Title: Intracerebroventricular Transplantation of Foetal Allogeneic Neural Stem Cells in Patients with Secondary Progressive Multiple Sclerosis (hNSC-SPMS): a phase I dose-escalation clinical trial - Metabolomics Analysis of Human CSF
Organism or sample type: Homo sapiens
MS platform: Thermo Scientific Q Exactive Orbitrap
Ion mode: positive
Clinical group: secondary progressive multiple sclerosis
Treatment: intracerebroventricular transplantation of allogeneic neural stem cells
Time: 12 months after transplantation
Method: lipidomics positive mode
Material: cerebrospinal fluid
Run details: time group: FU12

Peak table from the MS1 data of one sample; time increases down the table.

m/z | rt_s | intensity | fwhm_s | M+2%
384.119 | 10 | 2.6e5 | 9 | -
448.840 | 11 | 2.7e5 | 7 | -
426.793 | 11 | 2.7e5 | 7 | -
564.585 | 11 | 2.5e5 | 7 | -
568.662 | 11 | 2.2e5 | 7 | -
221.913 | 11 | 2.2e5 | 9 | -
368.834 | 11 | 2.2e5 | 7 | -
508.624 | 11 | 2.2e5 | 7 | -
392.879 | 11 | 1.7e5 | 7 | -
414.926 | 13 | 2.6e5 | 10 | -
443.878 | 13 | 2.6e5 | 11 | -
445.875 | 13 | 2.5e5 | 11 | -
525.881 | 13 | 2.3e5 | 9 | -
306.907 | 13 | 2.0e5 | 9 | -
298.810 | 13 | 1.9e5 | 7 | -
149.019 | 13 | 1.8e5 | 16 | -
212.839 | 13 | 1.6e5 | 9 | -
438.798 | 13 | 1.6e5 | 7 | -
217.006 | 13 | 1.5e5 | 15 | -
502.747 | 14 | 2.5e5 | 11 | -
442.791 | 14 | 2.5e5 | 11 | -
384.832 | 14 | 2.3e5 | 14 | -
420.744 | 15 | 1.7e5 | 7 | -
532.841 | 16 | 2.2e5 | 9 | -
780.756 | 18 | 2.6e5 | 9 | -
498.926 | 18 | 2.6e5 | 12 | -
412.756 | 18 | 2.4e5 | 7 | -
518.804 | 18 | 2.3e5 | 9 | -
704.745 | 18 | 2.3e5 | 7 | -
866.754 | 18 | 2.3e5 | 9 | -
900.668 | 18 | 2.3e5 | 7 | -
506.825 | 18 | 2.2e5 | 12 | -
554.888 | 18 | 2.2e5 | 9 | -
646.786 | 18 | 2.2e5 | 7 | -
334.920 | 18 | 2.1e5 | 9 | -
922.715 | 18 | 2.1e5 | 7 | -
556.885 | 18 | 2.1e5 | 7 | -
576.762 | 18 | 2.0e5 | 7 | -
614.844 | 18 | 2.0e5 | 7 | -
356.968 | 18 | 1.9e5 | 10 | -
296.839 | 18 | 1.7e5 | 7 | -
898.671 | 18 | 1.7e5 | 7 | -
642.708 | 18 | 1.7e5 | 7 | -
376.845 | 18 | 1.7e5 | 6 | -
636.890 | 18 | 1.5e5 | 9 | -
638.888 | 18 | 1.3e5 | 6 | -
912.845 | 19 | 2.8e5 | 10 | -
154.059 | 19 | 2.7e5 | 10 | -
400.890 | 19 | 2.7e5 | 12 | -
584.750 | 19 | 2.7e5 | 9 | -
207.014 | 19 | 2.7e5 | 11 | -
888.801 | 19 | 2.5e5 | 10 | -
482.913 | 19 | 2.4e5 | 10 | -
187.058 | 19 | 2.4e5 | 11 | -
666.753 | 19 | 2.4e5 | 9 | -
329.020 | 19 | 2.2e5 | 9 | -
578.933 | 19 | 2.1e5 | 10 | -
832.840 | 19 | 2.1e5 | 9 | -
886.804 | 19 | 2.0e5 | 7 | -
946.759 | 19 | 1.9e5 | 7 | -
774.882 | 19 | 1.8e5 | 10 | -
890.799 | 19 | 1.8e5 | 7 | -
413.005 | 19 | 1.8e5 | 12 | -
173.079 | 19 | 1.8e5 | 12 | -
528.789 | 19 | 1.8e5 | 10 | -
165.014 | 19 | 1.6e5 | 12 | -
580.930 | 19 | 1.4e5 | 9 | -
936.890 | 20 | 2.8e5 | 9 | -
195.088 | 20 | 2.7e5 | 17 | -
690.798 | 20 | 2.6e5 | 11 | -
772.802 | 20 | 2.6e5 | 5 | -
552.916 | 20 | 2.6e5 | 12 | -
386.829 | 20 | 2.5e5 | 12 | -
748.757 | 20 | 2.2e5 | 10 | -
176.066 | 20 | 2.1e5 | 11 | -
910.848 | 20 | 2.0e5 | 9 | -
602.977 | 20 | 1.9e5 | 11 | -
506.912 | 20 | 1.9e5 | 6 | -
197.101 | 20 | 1.8e5 | 12 | -
634.919 | 20 | 1.7e5 | 11 | -
624.851 | 20 | 1.6e5 | 10 | -
470.830 | 20 | 1.6e5 | 10 | -
256.998 | 20 | 1.5e5 | 6 | -
270.981 | 20 | 1.5e5 | 14 | -
342.931 | 20 | 1.5e5 | 12 | -
982.981 | 21 | 2.8e5 | 4 | -
796.846 | 21 | 2.8e5 | 5 | -
564.896 | 21 | 2.7e5 | 11 | -
688.800 | 21 | 2.6e5 | 10 | -
484.890 | 21 | 2.6e5 | 14 | -
670.941 | 21 | 2.6e5 | 5 | -
426.931 | 21 | 2.4e5 | 5 | -
876.851 | 21 | 2.3e5 | 5 | -
646.897 | 21 | 2.1e5 | 10 | -
530.956 | 21 | 2.1e5 | 5 | -
184.977 | 21 | 2.0e5 | 6 | -
381.012 | 21 | 1.8e5 | 6 | -
566.893 | 21 | 1.7e5 | 11 | -
552.833 | 21 | 1.7e5 | 6 | -
709.024 | 21 | 1.6e5 | 5 | -
500.992 | 23 | 2.8e5 | 6 | -
450.949 | 23 | 2.7e5 | 7 | -
231.664 | 23 | 2.6e5 | 6 | -
762.931 | 23 | 2.6e5 | 4 | -
508.935 | 23 | 2.5e5 | 5 | -
694.984 | 23 | 2.4e5 | 5 | -
554.999 | 23 | 2.3e5 | 6 | -
254.983 | 23 | 2.3e5 | 10 | -
395.028 | 23 | 2.2e5 | 5 | -
530.899 | 23 | 2.2e5 | 5 | -
784.896 | 23 | 2.1e5 | 5 | -
452.986 | 23 | 2.0e5 | 7 | -
612.901 | 23 | 2.0e5 | 6 | -
805.042 | 23 | 2.0e5 | 6 | -
530.872 | 23 | 1.8e5 | 6 | -
200.041 | 23 | 1.6e5 | 9 | -
866.898 | 23 | 1.6e5 | 5 | -
381.167 | 23 | 1.1e5 | 7 | -
554.942 | 24 | 2.8e5 | 6 | -
472.940 | 24 | 2.8e5 | 6 | -
726.935 | 24 | 2.7e5 | 6 | -
322.970 | 24 | 2.3e5 | 6 | -
355.028 | 24 | 2.3e5 | 5 | -
286.860 | 24 | 2.3e5 | 6 | -
582.995 | 24 | 2.2e5 | 6 | -
418.988 | 24 | 2.1e5 | 6 | -
390.937 | 24 | 2.1e5 | 6 | -
434.835 | 24 | 1.9e5 | 5 | -
664.998 | 24 | 1.7e5 | 6 | -
413.266 | 24 | 1.3e5 | 18 | -
441.224 | 25 | 2.0e5 | 7 | -
250.178 | 25 | 1.9e5 | 18 | -
341.033 | 25 | 1.8e5 | 5 | -
399.178 | 25 | 1.6e5 | 7 | -
423.213 | 25 | 1.5e5 | 6 | -
415.052 | 25 | 1.2e5 | 5 | -
352.968 | 25 | 1.2e5 | 10 | -
304.962 | 25 | 1.2e5 | 11 | -
287.017 | 25 | 1.1e5 | 6 | -
386.966 | 25 | 1.0e5 | 6 | -
397.141 | 25 | 9.3e4 | 5 | -
575.105 | 26 | 2.6e5 | 31 | -
501.086 | 26 | 2.1e5 | 29 | -
286.996 | 26 | 1.3e5 | 42 | -
649.123 | 26 | 1.1e5 | 22 | -
379.130 | 26 | 6.3e4 | 17 | -
236.998 | 28 | 1.0e5 | 9 | -
516.974 | 28 | 7.5e4 | 25 | -
204.993 | 28 | 7.0e4 | 45 | -
451.002 | 28 | 3.9e4 | 25 | -
220.971 | 28 | 3.8e4 | 6 | -
352.939 | 28 | 3.5e4 | 6 | -
397.201 | 29 | 2.4e5 | 5 | -
330.009 | 29 | 2.3e5 | 38 | -
295.117 | 29 | 2.2e5 | 5 | -
135.080 | 29 | 1.5e5 | 5 | -
739.021 | 29 | 1.4e5 | 18 | -
577.103 | 29 | 1.1e5 | 17 | -
762.982 | 29 | 7.5e4 | 14 | -
598.977 | 29 | 7.4e4 | 19 | -
680.980 | 29 | 5.9e4 | 18 | -
127.929 | 29 | 5.9e4 | 5 | -
330.956 | 29 | 5.0e4 | 13 | -
409.256 | 29 | 3.9e4 | 17 | -
546.955 | 29 | 3.1e4 | 10 | -
180.978 | 30 | 7.8e4 | 65 | -
345.988 | 30 | 7.4e4 | 33 | -
297.006 | 30 | 6.7e4 | 13 | -
488.110 | 30 | 5.4e4 | 14 | -
288.030 | 30 | 5.2e4 | 13 | -
281.952 | 30 | 4.7e4 | 42 | -
147.113 | 30 | 3.9e4 | 23 | -
657.018 | 31 | 2.2e5 | 18 | 21
494.015 | 31 | 1.5e5 | 20 | -
672.995 | 31 | 8.9e4 | 18 | -
419.241 | 31 | 8.5e4 | 6 | -
754.998 | 31 | 7.0e4 | 18 | -
363.955 | 31 | 6.1e4 | 42 | -
903.027 | 31 | 4.8e4 | 13 | -
837.001 | 31 | 4.1e4 | 12 | -
508.990 | 33 | 2.6e5 | 23 | -
590.993 | 33 | 1.4e5 | 19 | -
353.070 | 33 | 1.2e5 | 8 | -
821.024 | 33 | 7.6e4 | 14 | -
360.958 | 33 | 5.4e4 | 37 | -
617.005 | 33 | 4.9e4 | 18 | -
273.167 | 33 | 4.0e4 | 42 | -
427.991 | 33 | 2.9e4 | 12 | -
289.981 | 33 | 2.7e4 | 31 | -
169.035 | 33 | 2.4e4 | 8 | -
442.228 | 34 | 2.1e4 | 8 | -
222.005 | 35 | 9.2e4 | 45 | -
183.011 | 35 | 7.4e4 | 42 | -
844.985 | 35 | 3.1e4 | 13 | -
173.078 | 35 | 2.9e4 | 37 | -
206.027 | 36 | 1.2e5 | 45 | -
740.024 | 36 | 4.1e4 | 15 | -
699.007 | 36 | 3.2e4 | 13 | -
284.295 | 36 | 2.8e4 | 13 | -
201.063 | 36 | 2.6e4 | 10 | -
